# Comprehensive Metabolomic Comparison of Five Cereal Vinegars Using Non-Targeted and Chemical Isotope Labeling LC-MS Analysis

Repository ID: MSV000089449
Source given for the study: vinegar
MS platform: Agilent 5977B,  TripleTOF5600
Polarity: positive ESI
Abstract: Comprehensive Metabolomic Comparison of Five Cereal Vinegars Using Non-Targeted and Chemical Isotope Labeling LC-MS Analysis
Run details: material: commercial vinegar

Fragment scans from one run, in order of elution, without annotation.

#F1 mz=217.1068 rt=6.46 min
111.0442:100 199.1166:31 55.0598:27 84.9619:27 217.1088:21 175.0382:19 113.0572:16 69.0695:12 56.9662:11 148.0236:9

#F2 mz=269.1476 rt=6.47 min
131.0026:100 177.0097:90 84.9606:22 56.9705:18 112.9957:17 55.9356:6 98.9705:6

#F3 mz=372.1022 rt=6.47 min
267.9988:100 266.9996:51 356.0655:45 73.0487:33 282.0500:26 251.9670:25 250.9716:18 249.9933:16 267.9849:15 355.0740:10 251.9798:9 74.0486:9 266.0161:8 249.9832:8 355.1039:7 207.9966:7 248.9841:6 174.9878:5 269.9890:5 147.0628:5 249.0075:5 134.0116:4

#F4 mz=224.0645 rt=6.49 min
208.0323:100 192.0012:70 191.0057:13 134.0131:12 165.9818:10 119.9963:8 96.9400:7 163.9660:6 161.9599:6 207.0372:5 161.9482:5 67.9372:4 137.9691:4 56.9467:4

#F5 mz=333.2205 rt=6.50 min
158.1171:100 86.0981:39 148.0618:35 220.1309:13 130.0441:7 156.0652:6 186.1130:5 174.1283:5 254.0863:5 74.0634:5 130.0543:4 216.1421:4

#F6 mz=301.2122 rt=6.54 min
156.1356:100 167.0634:41 211.0835:39 283.1158:24 127.0039:16 206.0950:15 70.0712:6 245.0749:6 169.0786:5

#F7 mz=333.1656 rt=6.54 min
158.1170:100 86.0967:54 148.0584:26 84.0469:18 130.0472:17 69.0719:10 102.0573:9 254.0886:7 186.1092:7 298.0729:5

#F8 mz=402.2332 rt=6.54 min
72.0855:100 271.1385:65 172.0721:52 209.0238:38 144.0771:24 129.1015:7 70.0623:5

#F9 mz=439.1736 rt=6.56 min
393.1096:100 340.1318:52 277.1177:37 231.1070:34 277.0870:19 421.1587:15 120.0788:12 421.1833:8

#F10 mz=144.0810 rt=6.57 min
84.9598:100 144.0821:47 71.9536:23 98.0993:19 128.0481:18 57.9390:16 98.9587:15 56.9690:15 70.0660:15 72.9375:13 58.9429:12 77.0403:10 91.0523:7

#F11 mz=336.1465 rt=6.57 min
336.1452:100 154.0667:43 144.0827:32 182.0629:26 165.0775:24 156.0801:21 171.0863:19 291.1303:18 193.0719:16 199.0854:15 136.0532:14 170.0619:14 175.0757:13 177.0848:12 110.0711:12 263.1284:11 120.0802:9 184.0644:7 81.0466:7 128.0623:7 169.0820:7 167.0613:7

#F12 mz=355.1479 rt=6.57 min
355.1426:100 267.0014:66 73.0472:26 250.9684:22 170.0397:13 165.0627:13 142.9602:6 268.9649:4 152.0285:3

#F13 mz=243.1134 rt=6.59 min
243.1141:100 182.0851:94 225.1066:68 195.0932:47 154.0650:40 181.0708:40 206.0819:37 140.0540:22 181.0815:22 207.0857:19 205.0709:19 183.0901:18 55.9355:16 167.0523:14 129.0629:9 70.9594:7 155.0705:7

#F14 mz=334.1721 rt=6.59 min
159.1221:100 86.0987:86 172.8660:52 158.1212:50 257.1445:28 149.0684:22 70.0712:18 130.0541:15 216.8904:13 69.0728:13 158.1105:11 299.1598:8 263.1366:7

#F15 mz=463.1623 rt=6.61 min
445.1659:100 235.0842:65 371.1161:44 207.0278:30 371.0956:20 342.0271:19 327.1269:13 167.0605:5

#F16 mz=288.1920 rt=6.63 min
72.0830:100 55.0572:36 189.1246:35 86.0990:31 143.1185:28 132.0989:23 157.1011:13 158.0956:13 168.0767:12 143.0732:10 129.1009:10 57.0599:6

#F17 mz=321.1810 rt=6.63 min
303.1680:100 145.0767:16 245.0384:13 70.0648:12 173.0750:9 263.1334:7 128.0861:6 127.0854:6 190.0527:6 244.1501:5 132.0794:5 228.9751:5 215.1183:5

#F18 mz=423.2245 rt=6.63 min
339.1826:100 405.2063:67 387.2151:58 423.2296:38 219.1359:33 339.2007:32 359.2122:28 224.9335:17 212.1233:16 352.2147:14 120.0823:8 256.8563:6 230.1447:6

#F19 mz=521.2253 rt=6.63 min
311.1619:100 281.0489:67 283.0540:48 326.9757:48 182.0777:38 283.0314:29 147.0654:7 72.0850:5

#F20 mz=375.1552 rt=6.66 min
243.1155:100 182.0868:76 195.0828:72 268.9942:34 243.1027:32 375.1542:30 270.9967:25 225.1050:23 73.0533:18 207.0950:7 72.0777:4

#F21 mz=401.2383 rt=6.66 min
288.1951:100 72.0834:95 273.0211:71 288.2136:55 116.0742:52 55.0559:12

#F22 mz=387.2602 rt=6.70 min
72.0829:100 217.1606:63 171.1087:47 86.0986:46 341.0911:40 175.1118:38 171.1180:28 171.1424:23 185.1642:19 120.0791:16 116.0696:12 57.0583:5

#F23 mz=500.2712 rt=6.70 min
215.1393:100 70.0672:16 314.2099:13 187.0749:13 159.0806:9 284.1187:5 141.0647:5 169.1420:5

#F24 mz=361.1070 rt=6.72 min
315.0965:100 361.1110:39 216.1430:25 245.0870:25 248.1220:22 86.0987:16 223.0560:15 213.1223:13 343.1009:13 175.0135:12 184.0798:9 333.1195:8 215.1420:7 181.0679:6 166.0507:6 70.0730:6 150.0074:6

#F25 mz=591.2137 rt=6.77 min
499.1664:100 269.0602:89 342.0712:62 158.0957:31 361.1034:28 223.0548:26 287.0749:22 231.1138:22 225.0710:20 545.2175:20 361.1224:20 315.1029:10 361.2229:9 221.0407:9 358.1003:9 527.1556:8 221.0306:5

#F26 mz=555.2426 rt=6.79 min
231.1131:100 158.0976:55 325.1448:38 214.0884:29 325.1281:27 307.1287:22 168.0847:14 188.0774:13 514.1702:13 130.0642:11 191.0763:10 483.2255:7 191.0828:6 270.1412:5 81.0383:5 349.1188:4 188.0650:4 143.0732:4

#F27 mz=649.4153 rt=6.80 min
231.1106:100 158.0950:54 214.0856:47 188.0605:18 419.2596:15 188.0761:14 270.1447:10 499.1562:8 170.0959:7 168.0873:7 187.1207:7 185.1068:7 159.0948:6 231.1673:6 173.0900:5

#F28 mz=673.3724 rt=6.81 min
346.2041:100 187.1082:97 215.1030:80 231.1120:22 443.0894:11 655.1147:10 158.0908:10 396.9865:8 127.0906:4

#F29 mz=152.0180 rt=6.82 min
152.0157:100 134.0050:33 81.0339:19 125.0061:15 65.0419:14 92.8990:14 119.0324:8 97.0118:7 53.0437:6 93.0510:5 92.0518:5 77.0411:4 93.0680:4 94.0324:2 82.9820:2 134.0956:2 63.0257:2

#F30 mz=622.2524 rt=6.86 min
231.1102:100 158.0985:38 214.0820:28 188.0744:23 232.1195:12 168.0835:9
